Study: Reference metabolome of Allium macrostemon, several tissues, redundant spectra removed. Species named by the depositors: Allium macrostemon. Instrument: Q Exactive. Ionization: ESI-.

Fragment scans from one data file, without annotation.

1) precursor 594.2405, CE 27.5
strong (>30%): 61.9883

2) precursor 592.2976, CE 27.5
strong (>30%): 61.9883

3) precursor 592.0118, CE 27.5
strong (>30%): 61.9883

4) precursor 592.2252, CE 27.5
strong (>30%): 61.9883
weak (<5%): 59.0138 71.0138

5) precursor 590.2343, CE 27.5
strong (>30%): 78.9591 152.9960 277.2171 505.2571
medium (5-30%): 61.9883 278.2206 506.2603 590.2359
weak (<5%): 227.0323

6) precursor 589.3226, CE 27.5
strong (>30%): 75.0088

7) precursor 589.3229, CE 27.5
strong (>30%): 75.0088

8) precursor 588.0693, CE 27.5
strong (>30%): 61.9883

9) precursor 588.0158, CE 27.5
strong (>30%): 61.9883

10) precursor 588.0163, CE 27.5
strong (>30%): 61.9883

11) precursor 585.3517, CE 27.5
strong (>30%): 61.9883

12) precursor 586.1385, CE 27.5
strong (>30%): 61.9883
medium (5-30%): 193.0505
weak (<5%): 134.0375 194.0538 195.0663

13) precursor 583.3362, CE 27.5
strong (>30%): 61.9883

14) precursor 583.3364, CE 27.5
strong (>30%): 61.9883
weak (<5%): 88.9881

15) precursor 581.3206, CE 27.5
strong (>30%): 61.9883

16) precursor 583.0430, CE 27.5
strong (>30%): 88.9881
medium (5-30%): 60.9931
weak (<5%): 87.0088

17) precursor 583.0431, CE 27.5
strong (>30%): 88.9881
medium (5-30%): 60.9930 61.9883 87.0087
weak (<5%): 59.0138 71.0139 89.0244 174.0170 175.0247

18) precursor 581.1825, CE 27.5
strong (>30%): 78.9591 115.9208 116.9285 179.8922 196.8948 581.1821
medium (5-30%): 152.9958 171.0062 180.9003 236.9260

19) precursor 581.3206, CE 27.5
strong (>30%): 61.9883

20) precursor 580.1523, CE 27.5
strong (>30%): 61.9883

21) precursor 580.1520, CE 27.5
strong (>30%): 61.9883

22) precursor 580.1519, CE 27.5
strong (>30%): 61.9883

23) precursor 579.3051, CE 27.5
strong (>30%): 61.9883

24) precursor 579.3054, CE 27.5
strong (>30%): 61.9883

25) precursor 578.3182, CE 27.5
strong (>30%): 61.9883
medium (5-30%): 80.9652
weak (<5%): 225.0073

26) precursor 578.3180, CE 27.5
strong (>30%): 61.9883
medium (5-30%): 80.9652

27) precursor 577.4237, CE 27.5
strong (>30%): 277.2172 577.4239
medium (5-30%): 278.2202

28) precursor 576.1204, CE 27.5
strong (>30%): 61.9883

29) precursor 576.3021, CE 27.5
strong (>30%): 61.9883

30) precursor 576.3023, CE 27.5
strong (>30%): 61.9883
weak (<5%): 80.9652
